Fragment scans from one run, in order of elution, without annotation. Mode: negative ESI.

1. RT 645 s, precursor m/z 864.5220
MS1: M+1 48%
126.9053 100
281.2503 3
303.2326 8
304.2362 1
329.2458 1
518.3416 1
562.3804 1
804.5042 3
804.5750 1
805.4742 2
805.5038 3

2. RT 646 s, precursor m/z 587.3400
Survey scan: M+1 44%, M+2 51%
112.9855 39
255.2338 43
256.2311 14
533.3517 100
534.3553 31
535.3447 18

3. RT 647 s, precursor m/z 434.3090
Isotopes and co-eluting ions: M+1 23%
312.2955 100

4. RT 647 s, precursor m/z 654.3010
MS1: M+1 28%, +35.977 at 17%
112.9862 96
118.9921 5
139.0212 60
145.0287 4
162.9812 16
189.0178 3
312.2915 100
313.2935 18
352.2834 4
484.3051 13
501.7458 4
601.4396 5

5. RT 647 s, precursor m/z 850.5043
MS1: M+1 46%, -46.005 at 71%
126.9054 100
303.2333 1
804.5034 5
805.4978 2

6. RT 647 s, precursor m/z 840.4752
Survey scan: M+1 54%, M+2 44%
126.9054 100
235.0810 3
255.2332 10
256.2383 8
303.2312 13
304.2377 11
307.8062 2
540.3269 2
778.4897 2
804.5092 2
840.4728 9

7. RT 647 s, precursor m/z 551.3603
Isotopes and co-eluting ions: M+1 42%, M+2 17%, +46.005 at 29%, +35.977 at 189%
533.3531 100
534.3470 26
534.3602 28
535.3557 24

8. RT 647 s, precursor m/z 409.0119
389.2556 100
390.2567 41
391.2514 50
407.2678 57

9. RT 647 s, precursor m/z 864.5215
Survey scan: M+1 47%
126.9051 100
127.1427 1
281.2498 5
303.2323 5
539.3232 1
804.5024 8
805.4969 2

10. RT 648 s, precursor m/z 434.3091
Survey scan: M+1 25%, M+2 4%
139.0207 87
312.2914 100
313.2967 72

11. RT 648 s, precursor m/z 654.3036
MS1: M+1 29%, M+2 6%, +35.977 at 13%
112.9858 46
114.9523 3
118.9930 53
139.0215 36
155.0801 3
162.9820 58
312.2922 100
313.2952 17
434.3074 3
484.3083 2
593.3174 3

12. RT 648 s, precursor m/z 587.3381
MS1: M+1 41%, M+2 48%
112.9858 21
255.2330 41
532.1817 11
533.3525 100
534.3547 42
535.3675 14

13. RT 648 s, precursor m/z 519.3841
473.3845 100
474.3894 24
475.3847 11

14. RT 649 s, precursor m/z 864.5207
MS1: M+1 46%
126.9052 100
255.2338 1
281.2481 2
282.2534 1
303.2337 2
329.2500 1
517.3287 1
804.4994 3
805.5043 2

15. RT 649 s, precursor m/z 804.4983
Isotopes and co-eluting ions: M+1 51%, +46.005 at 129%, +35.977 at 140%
126.9050 100
255.2354 3
281.2468 5

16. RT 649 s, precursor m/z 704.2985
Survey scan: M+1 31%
101.0606 19
254.2498 12
312.2916 61
499.8175 9
641.5722 31
642.5757 100
643.5757 33
644.5798 15
702.5289 9

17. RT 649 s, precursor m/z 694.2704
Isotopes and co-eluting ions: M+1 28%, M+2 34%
216.8338 59
218.8345 100
329.2901 73
677.4509 58

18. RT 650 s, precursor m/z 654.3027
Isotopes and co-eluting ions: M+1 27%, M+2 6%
112.9860 4
118.9925 65
119.9975 3
135.0044 2
139.0205 12
162.9825 100
163.9881 3
218.9889 2
312.2909 57
313.2939 9
314.2993 2
410.2893 2
430.2953 2
484.3117 2
534.2962 6

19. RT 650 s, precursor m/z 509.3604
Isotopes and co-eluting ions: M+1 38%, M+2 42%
363.1870 100
370.3362 67
433.2625 74

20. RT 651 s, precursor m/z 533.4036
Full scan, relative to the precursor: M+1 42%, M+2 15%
126.9059 2
219.0864 2
457.3549 3
473.3854 100
473.4223 2
474.3869 35
474.4458 1
475.3888 15

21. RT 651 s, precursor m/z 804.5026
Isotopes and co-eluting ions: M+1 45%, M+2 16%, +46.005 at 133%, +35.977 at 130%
126.9054 100

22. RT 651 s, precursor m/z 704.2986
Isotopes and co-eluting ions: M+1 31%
243.0901 8
312.2903 67
313.2933 14
641.5763 18
642.5754 100
643.5743 36
644.5763 11
645.5819 10

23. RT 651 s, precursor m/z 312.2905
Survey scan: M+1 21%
183.0127 30
264.2710 84
312.2879 100

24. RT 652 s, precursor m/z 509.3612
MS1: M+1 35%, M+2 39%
363.1693 46
363.1849 100
364.1977 60

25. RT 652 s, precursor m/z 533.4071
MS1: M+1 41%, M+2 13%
387.2881 1
457.3577 2
473.3853 100
473.4457 1
474.3877 38
475.3604 1
475.3925 9

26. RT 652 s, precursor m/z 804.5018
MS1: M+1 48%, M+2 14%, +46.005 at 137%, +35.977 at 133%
126.9055 100
532.3729 3

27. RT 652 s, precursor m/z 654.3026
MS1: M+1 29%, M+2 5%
112.9869 5
118.9931 45
126.9044 2
145.0282 2
162.9830 100
163.9849 2
195.0232 3
312.2917 43
313.2943 10
534.2858 2
593.5600 2

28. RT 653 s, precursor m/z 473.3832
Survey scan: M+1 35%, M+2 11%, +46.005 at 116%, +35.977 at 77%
219.0869 12
387.2608 4
387.2758 9
457.3529 6
458.3575 5
473.3854 100

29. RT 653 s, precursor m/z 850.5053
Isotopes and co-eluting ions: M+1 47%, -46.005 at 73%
126.9051 100
281.2473 1
804.5000 4
805.5056 2

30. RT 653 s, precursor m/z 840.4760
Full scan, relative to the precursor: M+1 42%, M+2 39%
112.9854 2
126.9053 100
255.2331 6
258.2434 2
303.2349 13
304.2382 10
491.3281 3
492.3223 2
778.4840 2
779.5691 3
804.5021 4
840.4811 17

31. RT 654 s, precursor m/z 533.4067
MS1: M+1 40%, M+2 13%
219.0855 2
233.9706 1
312.2931 1
387.2785 2
457.3529 2
468.2356 1
473.3860 100
473.4335 1
474.3887 34
475.3864 6

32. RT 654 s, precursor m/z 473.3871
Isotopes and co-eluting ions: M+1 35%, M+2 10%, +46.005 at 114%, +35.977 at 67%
219.0881 20
220.0937 3
387.2795 16
457.3561 4
473.3865 100

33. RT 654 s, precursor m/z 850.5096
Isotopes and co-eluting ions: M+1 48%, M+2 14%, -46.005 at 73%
126.9052 100
804.5031 6
805.4910 2
805.5124 1

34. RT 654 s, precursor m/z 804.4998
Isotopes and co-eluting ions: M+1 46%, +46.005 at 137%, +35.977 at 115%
126.9056 100
255.2362 7

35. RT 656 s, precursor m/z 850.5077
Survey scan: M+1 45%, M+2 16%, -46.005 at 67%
126.9050 100
804.5010 5
805.5068 4

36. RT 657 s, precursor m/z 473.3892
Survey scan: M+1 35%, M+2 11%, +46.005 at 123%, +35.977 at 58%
219.0912 6
220.0920 3
387.2773 13
457.3531 13
458.3552 3
459.3581 3
473.3849 100

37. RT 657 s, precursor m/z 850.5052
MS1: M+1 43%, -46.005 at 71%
126.9051 100
804.5005 6
805.4963 2
805.5138 2

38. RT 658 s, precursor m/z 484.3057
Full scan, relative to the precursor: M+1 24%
312.2935 100

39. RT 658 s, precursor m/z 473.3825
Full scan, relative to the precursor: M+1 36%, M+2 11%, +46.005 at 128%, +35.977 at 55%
143.1080 5
219.0885 11
387.2749 13
457.3525 7
458.3629 5
473.3846 100

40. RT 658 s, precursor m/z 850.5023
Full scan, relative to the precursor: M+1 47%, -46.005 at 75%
126.9053 100
804.5045 5
805.5042 2

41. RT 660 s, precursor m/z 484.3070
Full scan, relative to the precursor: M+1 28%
312.2896 100

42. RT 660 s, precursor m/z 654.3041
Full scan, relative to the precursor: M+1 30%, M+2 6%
105.0156 2
112.9845 3
115.0185 7
118.9918 3
139.0230 2
145.0291 13
162.9835 7
171.0068 8
189.0189 23
312.2918 100
313.2945 27
483.4858 2
484.3051 43
485.3086 7

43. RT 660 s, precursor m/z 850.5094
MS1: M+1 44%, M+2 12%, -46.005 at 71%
126.9053 100
804.4985 3
805.5083 3

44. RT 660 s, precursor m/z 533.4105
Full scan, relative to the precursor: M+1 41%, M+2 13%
126.9053 2
219.0885 3
231.9112 1
312.2894 1
473.3448 2
473.3856 100
473.5004 1
474.3874 40
475.3868 7

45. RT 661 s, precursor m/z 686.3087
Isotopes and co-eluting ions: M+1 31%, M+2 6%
312.2900 27
641.5758 100
642.5754 47

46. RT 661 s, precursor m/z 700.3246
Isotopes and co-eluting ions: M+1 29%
227.1998 3
312.2914 18
338.7949 4
641.5726 100
642.1302 3
642.5763 34

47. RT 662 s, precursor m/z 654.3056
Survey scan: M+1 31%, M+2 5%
105.0170 4
112.9840 4
115.0170 4
118.9928 3
145.0289 4
162.9827 14
171.0085 3
189.0188 26
312.2914 100
312.3121 4
313.2932 17
359.0194 3
484.3060 39
485.3068 5
486.3116 3

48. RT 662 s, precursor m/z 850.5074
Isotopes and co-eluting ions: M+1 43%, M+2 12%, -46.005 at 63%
126.9052 100
303.2342 1
804.5032 6
805.5040 3
850.5002 1

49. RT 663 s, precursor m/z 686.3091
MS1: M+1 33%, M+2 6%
199.0016 14
264.9933 18
296.2608 22
537.3406 14
626.5750 18
641.5756 100
642.5590 26
642.5769 26

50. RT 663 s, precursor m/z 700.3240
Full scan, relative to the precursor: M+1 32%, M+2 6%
309.1355 4
312.2930 25
456.2695 3
476.2794 4
497.2943 4
641.5724 100
642.5762 36

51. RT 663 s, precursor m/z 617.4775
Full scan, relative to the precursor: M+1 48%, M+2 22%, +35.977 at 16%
143.0718 9
363.1853 88
364.1853 17
365.1876 18
524.2645 9
531.3722 100
532.3687 34
533.3731 12
601.4526 73
602.4564 38
603.4491 10
617.4854 29

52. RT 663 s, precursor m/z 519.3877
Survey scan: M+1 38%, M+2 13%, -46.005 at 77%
220.0925 7
457.3629 7
473.3863 100
474.3861 27
475.3838 20

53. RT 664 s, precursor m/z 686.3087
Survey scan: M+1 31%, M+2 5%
126.9059 25
312.2880 47
641.5745 100
642.5786 51

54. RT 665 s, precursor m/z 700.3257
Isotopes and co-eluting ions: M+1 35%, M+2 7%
146.0282 2
264.9921 3
284.9994 3
305.0029 4
312.2914 29
313.2769 3
313.2914 6
456.2639 5
476.2790 7
491.2561 2
494.3082 3
497.2899 3
516.2820 3
638.6140 3
641.5721 100
641.6207 3
642.5770 24
643.5794 2

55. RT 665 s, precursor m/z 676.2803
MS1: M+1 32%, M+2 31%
126.9039 58
283.2825 92
302.9887 74
363.1829 51
617.4857 100

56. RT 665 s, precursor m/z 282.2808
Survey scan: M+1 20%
282.2801 100

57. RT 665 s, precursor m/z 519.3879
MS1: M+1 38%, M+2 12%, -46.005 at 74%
473.3843 100
474.3864 51
475.3883 10

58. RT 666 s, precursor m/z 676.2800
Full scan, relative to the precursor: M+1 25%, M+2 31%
126.9053 100
531.3726 86

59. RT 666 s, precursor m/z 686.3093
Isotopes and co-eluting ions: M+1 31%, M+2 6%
134.1121 14
296.2463 14
312.2925 62
477.2770 18
517.2897 18
626.5777 36
641.5722 100
642.5759 70

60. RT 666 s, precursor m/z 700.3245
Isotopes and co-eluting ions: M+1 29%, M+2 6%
255.2322 4
264.9926 7
284.9975 5
312.2885 50
313.2925 6
456.2668 6
476.2760 9
496.2820 10
497.2874 4
516.2871 4
516.5112 4
641.5724 100
642.5730 44

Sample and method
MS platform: Bruker timsTOF
Run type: blank
Dataset: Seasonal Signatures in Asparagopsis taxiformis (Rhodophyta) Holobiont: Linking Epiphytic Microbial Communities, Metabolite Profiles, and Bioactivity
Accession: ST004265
